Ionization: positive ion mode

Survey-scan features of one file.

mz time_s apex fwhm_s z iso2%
426.262 336 3.8e4 3 1 3
354.284 337 9.5e4 3 1 2
359.239 337 7.2e4 3 1 3
468.310 337 4.6e5 2 1 2
337.105 337 1.0e5 3 1 2
490.290 337 3.2e4 2 1 -
253.633 338 7.3e4 3 2 -
104.107 338 6.4e4 3 1 -
452.278 340 3.6e4 3 1 3
494.325 341 1.3e5 3 1 -
228.270 341 3.7e4 2 - -
282.281 343 1.3e6 2 1 -
300.292 343 1.2e5 2 1 -
322.271 343 5.3e4 2 1 2
284.292 343 5.3e4 3 1 -
289.143 344 6.4e4 2 1 -
416.337 346 1.0e5 3 1 3
447.183 346 6.6e4 3 1 3
490.226 346 4.7e4 3 1 -
311.258 346 3.3e4 3 1 -
452.278 347 6.8e5 3 1 2
245.615 347 6.1e4 3 2 -
474.258 347 5.1e4 3 1 -
434.267 347 3.9e4 3 - -
452.491 347 3.4e4 2 - -
494.326 348 2.2e6 3 1 2
266.641 348 3.0e5 2 1 -
516.307 348 2.6e5 2 1 3
494.549 348 8.8e4 3 1 -
267.139 348 6.4e4 3 - -
578.275 348 5.1e4 3 1 5
372.309 348 1.7e5 2 1 3
104.107 348 1.1e5 5 1 -
299.221 351 1.1e5 3 1 2
478.294 353 5.6e4 3 1 4
520.341 355 1.7e5 3 1 4
279.647 355 3.8e4 3 2 -
442.352 356 5.1e4 3 1 4
482.324 357 1.6e5 3 1 3
526.291 358 4.7e4 3 1 7
398.328 358 1.4e5 4 1 3
568.340 359 9.9e4 3 1 5
478.294 360 8.3e5 3 1 2
473.198 360 7.5e4 3 1 -
500.272 360 6.2e4 3 1 -
516.241 360 4.2e4 3 1 -
478.514 360 3.9e4 2 1 -
502.293 360 1.4e5 3 1 -
258.623 360 4.7e4 4 2 -
337.274 360 4.6e4 3 1 -
214.920 361 8.2e5 1 1 -
84.960 361 6.5e5 1 - -
279.094 361 4.1e4 1 - -
542.320 361 5.5e5 2 1 -
566.320 361 6.0e4 3 1 -
520.341 361 2.3e6 3 1 3
544.341 361 3.4e5 3 1 3
279.650 361 3.4e5 3 2 -
104.108 361 1.2e5 4 1 -
520.571 361 9.9e4 3 1 -
604.293 361 6.3e4 3 1 -
291.646 361 5.0e4 3 2 -
520.752 361 3.3e4 2 - -
436.284 363 4.3e4 4 1 4
448.344 365 8.5e4 3 1 4
466.293 366 9.6e4 3 1 -
424.342 367 1.7e5 3 1 3
479.267 368 5.8e4 3 - -
508.341 368 1.7e5 3 1 3
454.293 369 2.7e5 3 1 2
313.276 369 2.0e5 3 1 2
246.623 369 4.7e4 3 2 -
476.274 369 3.9e4 3 1 -
462.298 370 3.6e4 3 - -
518.322 370 4.2e5 3 1 -
184.074 370 3.3e4 3 - -
496.339 370 1.9e6 3 1 2
267.648 370 2.2e5 3 2 -
496.567 370 8.0e4 3 1 -
104.107 370 7.7e4 6 1 -
580.292 370 5.1e4 3 1 5
435.286 373 3.5e4 21 - -
269.210 375 7.1e4 2 1 -
568.337 376 7.5e4 2 1 6
752.515 376 6.1e4 3 1 12
546.354 376 7.8e4 3 1 4
492.241 376 2.4e5 3 1 -
462.298 376 5.1e4 6 1 -
476.274 377 5.1e5 3 1 -
246.626 377 3.4e5 3 - -
473.269 377 2.0e5 2 2 -
449.198 377 1.8e5 3 1 3
708.487 377 1.3e5 3 1 7
454.788 377 7.2e4 2 1 -
247.125 377 6.3e4 3 - -
255.628 377 4.0e4 3 2 -
357.260 377 3.4e4 3 - -
454.295 377 4.5e6 3 1 2
436.282 377 5.9e5 3 1 2
454.509 377 2.6e5 3 1 -
945.522 377 1.1e5 2 1 9
454.679 377 9.9e4 3 1 -
907.573 377 4.9e4 2 1 10
282.281 377 3.8e4 3 1 -
713.442 377 3.4e4 3 1 8
313.276 377 3.0e5 2 1 2
494.290 378 4.1e5 3 2 -
664.462 378 1.7e5 3 1 5
486.295 378 4.8e4 3 2 -
987.568 378 1.0e5 2 1 10
669.418 378 5.5e4 3 1 7
496.347 379 8.2e6 4 - -
497.346 379 4.8e6 3 1 2
496.567 379 1.1e6 3 1 -
991.672 379 7.5e5 2 1 10
496.741 379 5.0e5 3 1 -
496.854 379 3.9e5 3 - -
599.439 379 2.7e5 2 1 3
478.330 379 2.2e5 3 1 -
497.858 379 2.1e5 3 - -
497.963 379 1.7e5 3 - -
496.973 379 6.1e4 3 - -
498.109 379 5.1e4 2 - -
499.206 379 3.7e4 2 - -
518.322 379 2.0e6 5 1 -
267.648 379 1.4e6 3 2 -
515.317 379 7.7e5 3 2 -
762.981 379 1.4e5 2 2 -
625.392 379 6.6e4 3 1 6
339.291 379 3.9e5 3 1 -
620.435 379 2.4e5 4 1 5
580.292 379 1.8e5 4 - -
507.308 379 1.3e5 3 2 -
534.295 379 1.2e5 4 1 7
459.250 379 8.5e4 4 1 3
518.555 379 7.7e4 4 - -
276.654 379 6.3e4 4 2 -
184.074 379 5.4e4 4 1 -
280.170 379 3.6e4 3 - -
526.300 379 3.3e4 3 2 -
480.310 380 6.3e5 4 1 2
502.288 380 6.7e4 4 - -
475.215 380 4.0e4 4 - -
444.367 380 6.1e4 3 1 4
520.327 380 5.1e4 5 1 -
309.625 380 3.9e4 5 2 -
581.367 380 7.6e4 3 1 4
528.320 380 5.9e4 3 2 -
522.357 381 1.3e6 3 1 2
576.409 381 3.7e5 3 1 4
522.589 381 5.5e4 3 - -
532.386 381 4.0e5 3 1 -
544.337 381 2.4e5 2 1 -
280.657 381 1.4e5 3 2 -
104.107 381 1.0e5 7 1 -
537.341 381 9.8e4 3 1 -
400.345 381 1.5e6 3 1 2
400.546 381 6.6e4 3 1 -
332.332 381 5.3e4 3 1 -
488.358 382 2.7e5 3 1 3
493.312 382 1.7e5 3 1 -
421.233 382 4.5e4 3 - -
427.306 382 3.7e4 3 - -
405.261 383 1.7e5 3 1 2
449.289 383 1.7e5 3 1 -
444.332 383 1.3e5 3 1 3
125.987 383 8.4e4 4 1 -
361.235 383 9.9e4 3 1 -
470.384 385 4.1e4 3 - -
518.257 386 3.3e5 3 1 -
259.634 386 5.0e5 4 2 -
475.214 386 4.1e5 4 1 2
251.645 386 5.7e4 4 2 -
457.202 386 5.0e4 3 1 -
757.905 386 3.9e4 3 2 -
498.230 386 3.4e4 4 - -
502.292 386 1.2e6 3 1 -
499.285 386 5.7e5 3 2 -
480.817 386 1.7e5 3 - -
481.818 386 9.6e4 3 - -
459.246 386 7.4e4 4 - -
491.297 386 5.8e4 3 2 -
481.984 386 4.2e4 3 - -
462.518 386 4.2e4 3 - -
502.517 386 3.8e4 3 - -
462.298 386 9.0e5 4 1 2
339.291 386 8.2e5 3 1 2
480.534 386 6.2e5 3 1 -
997.557 386 2.9e5 3 1 11
480.705 386 2.5e5 3 - -
959.608 386 2.2e5 3 1 10
308.294 386 8.4e4 3 1 2
981.579 386 4.3e4 3 1 24
480.314 387 5.9e6 5 1 -
520.308 387 2.8e5 3 2 -
426.359 387 1.7e6 3 1 2
426.566 387 7.6e4 3 1 -
478.277 388 2.3e5 3 2 -
917.597 388 8.6e4 2 1 13
523.361 388 4.4e6 4 1 2
522.589 388 1.0e6 3 1 -
522.883 388 2.6e5 3 - -
523.885 388 1.8e5 3 - -
523.777 388 1.4e5 3 - -
955.543 388 1.2e5 3 1 12
524.024 388 1.0e5 3 - -
524.157 388 4.7e4 3 - -
272.666 388 4.1e4 5 2 -
522.362 388 7.3e6 5 - -
280.657 388 4.7e5 5 2 -
522.767 388 3.5e5 3 - -
504.344 388 1.5e5 3 1 -
541.330 389 7.9e4 3 2 -
420.288 389 7.0e4 3 1 -
284.295 389 5.4e4 3 1 -
364.259 389 3.4e4 3 1 -
438.302 389 5.9e6 5 - -
439.304 389 2.8e6 4 1 1
438.511 389 6.5e5 4 1 -
460.281 389 6.1e5 4 1 -
499.302 389 3.4e5 2 2 -
438.678 389 2.3e5 4 - -
266.284 389 1.8e5 3 1 1
438.783 389 1.6e5 4 - -
439.686 389 1.2e5 4 - -
439.797 389 7.1e4 4 - -
875.582 389 5.9e4 2 1 12
717.944 389 4.3e4 3 2 -
606.307 389 4.2e4 6 1 -
417.236 389 4.0e4 4 1 -
482.361 389 6.4e5 3 1 2
457.270 389 2.1e5 3 2 -
433.203 389 2.0e5 3 1 -
913.530 389 7.8e4 3 1 14
476.247 390 1.6e5 3 1 -
239.130 390 5.5e4 4 - -
456.219 390 3.6e4 4 - -
560.312 390 5.8e4 7 1 -
544.339 390 1.1e6 8 1 2
214.920 391 8.6e5 1 - -
84.960 391 7.6e5 1 - -
544.576 391 3.6e4 4 - -
572.371 391 4.4e4 3 1 -
259.634 392 9.8e4 4 - -
510.355 392 5.7e4 4 1 -
518.259 392 5.1e4 6 - -
383.206 393 2.3e5 3 1 2
104.108 393 6.2e4 5 1 -
581.308 394 3.4e4 5 1 5
459.219 397 2.5e5 4 1 3
251.636 397 2.1e5 4 - -
502.265 397 1.6e5 3 1 -
483.290 397 1.1e5 3 2 -
464.708 397 1.1e5 4 1 -
464.814 397 7.6e4 4 - -
292.301 397 5.3e4 4 - -
464.317 397 3.6e6 5 1 5
486.298 397 4.0e5 4 1 -
464.536 397 2.7e5 4 1 -
506.339 397 8.1e4 2 - -
358.369 397 3.9e4 3 1 -
508.378 398 2.8e5 3 1 -
530.359 398 1.1e5 3 1 -
548.374 398 1.8e5 3 1 3
570.353 398 1.2e5 3 1 5
663.392 399 4.6e4 3 - -
468.310 399 3.1e5 3 1 2
532.339 400 5.7e4 2 1 -
510.358 401 2.6e5 3 1 3
327.252 402 4.0e5 3 1 1
305.269 402 3.8e4 3 1 -
283.227 403 2.0e5 2 - -
371.275 403 4.4e4 4 1 3
452.313 404 1.5e5 4 1 3
494.322 406 1.1e5 4 1 -
536.373 408 7.4e4 3 - -
490.329 408 6.7e4 3 1 4
125.987 409 8.6e4 29 1 -
452.317 411 4.9e5 3 1 2
428.376 411 4.8e5 3 1 4
260.638 413 7.1e4 4 2 -
520.272 413 4.0e4 3 1 -
482.326 413 8.1e5 3 1 2
341.307 413 4.8e5 3 1 2
504.307 413 1.1e5 3 1 -
260.641 413 7.7e4 4 2 -
454.389 414 1.1e5 3 1 3
546.353 414 1.8e5 3 1 3
524.372 414 4.9e5 3 1 3
281.666 414 4.6e4 4 2 -
281.662 415 4.8e4 4 2 -
104.108 415 3.8e4 3 1 -
478.330 418 3.8e4 4 1 -
124.088 419 5.2e4 23 - -
508.340 419 3.8e4 3 1 4
425.215 420 1.6e5 2 1 -
725.558 420 8.2e4 2 1 7
572.368 420 4.5e4 2 1 -
214.920 421 8.2e5 1 - -
84.960 421 7.0e5 1 - -
550.387 421 6.5e4 3 1 -
504.307 421 1.6e6 4 1 -
501.298 421 4.4e5 3 2 -
260.641 421 4.3e5 4 2 -
520.276 421 2.1e5 4 1 -
477.230 421 1.6e5 4 1 3
461.264 421 9.0e4 4 1 -
493.312 421 7.6e4 4 2 -
504.533 421 6.5e4 4 1 -
538.243 421 4.5e4 4 1 34
482.329 422 5.0e6 5 - -
483.329 422 2.8e6 4 1 2
464.315 422 1.4e6 4 1 2
341.307 422 1.0e6 3 1 2
482.547 422 6.7e5 4 1 -
482.722 422 2.6e5 4 - -
482.834 422 2.0e5 3 - -
310.312 422 1.1e5 3 1 2
483.833 422 1.1e5 4 - -
464.531 422 6.7e4 3 1 -
985.612 422 4.9e4 3 1 22
483.999 422 4.4e4 4 - -
482.946 422 4.0e4 3 - -
963.638 422 2.6e5 3 1 11
524.376 423 5.0e6 5 - -
525.376 423 3.0e6 4 1 2
524.603 423 6.0e5 3 1 -
522.322 423 2.6e5 3 2 -
524.785 423 2.2e5 3 1 -
524.902 423 1.8e5 3 - -
525.901 423 1.3e5 3 - -
506.359 423 8.9e4 3 1 -
526.042 423 8.3e4 3 - -
526.178 423 3.5e4 2 - -
281.666 424 3.9e5 3 2 -
543.344 424 9.0e4 3 2 -
562.328 424 1.2e5 3 1 7
546.353 424 2.6e6 3 1 2
546.592 424 1.0e5 3 1 -
487.278 424 7.6e4 4 1 -
608.323 424 5.5e4 3 1 5
104.108 425 8.6e4 8 1 -
501.338 426 3.6e4 3 1 -
273.646 427 5.3e4 4 2 -
508.341 428 1.4e6 3 1 2
530.321 428 1.6e5 3 1 -
508.568 428 6.1e4 3 1 -
490.329 428 6.0e4 3 1 4
367.320 428 6.0e4 3 1 -
503.244 428 3.2e4 4 - -
572.368 428 5.2e5 3 1 3
550.388 429 1.4e6 3 1 3
294.673 429 8.3e4 3 2 -
550.623 429 6.0e4 3 1 -
125.987 431 4.7e4 8 1 -
303.233 432 6.3e4 3 1 -
725.554 433 1.2e5 8 - -
461.234 433 7.8e4 4 1 -
735.416 433 5.8e4 3 1 14
466.334 433 4.4e6 5 1 7
466.721 433 1.8e5 3 - -
252.643 433 1.7e5 4 2 -
485.304 433 1.2e5 3 2 -
504.280 433 1.1e5 4 1 7
445.269 433 4.4e4 3 1 6
312.326 433 3.3e4 3 1 -
488.312 434 1.0e6 3 1 3
466.549 434 5.2e5 3 1 -
466.827 434 1.3e5 3 - -
294.315 434 1.3e5 3 1 2
467.828 434 7.3e4 3 - -
448.318 434 3.4e4 3 - -
488.538 434 3.4e4 3 - -
508.373 434 1.6e5 2 1 -
456.404 434 6.4e4 3 1 4
510.391 435 1.7e5 3 1 3
530.356 435 4.4e4 3 1 -
726.558 435 4.0e4 8 - -
532.379 435 9.9e4 4 1 -
482.420 436 4.3e4 2 1 -
526.314 436 2.2e5 9 1 3
548.296 436 5.3e4 10 1 -
279.233 437 5.5e4 3 1 -
492.345 439 8.7e5 3 1 3
514.328 439 7.2e4 3 1 -
492.572 439 3.8e4 3 - -
263.237 440 3.6e4 3 1 -
337.274 440 3.4e4 3 1 -
377.265 440 3.5e4 4 1 4
735.415 444 7.0e4 2 1 -
496.339 444 3.5e4 3 1 -
329.247 448 7.9e5 2 1 2
367.194 448 1.2e5 3 1 -
373.210 448 7.6e4 3 1 3
311.238 448 5.2e4 3 1 -
385.167 448 5.0e4 3 1 34
84.960 450 6.9e5 1 - -
214.090 451 4.0e4 65 - -
352.177 452 4.2e4 3 1 36
237.222 452 2.6e5 3 1 1
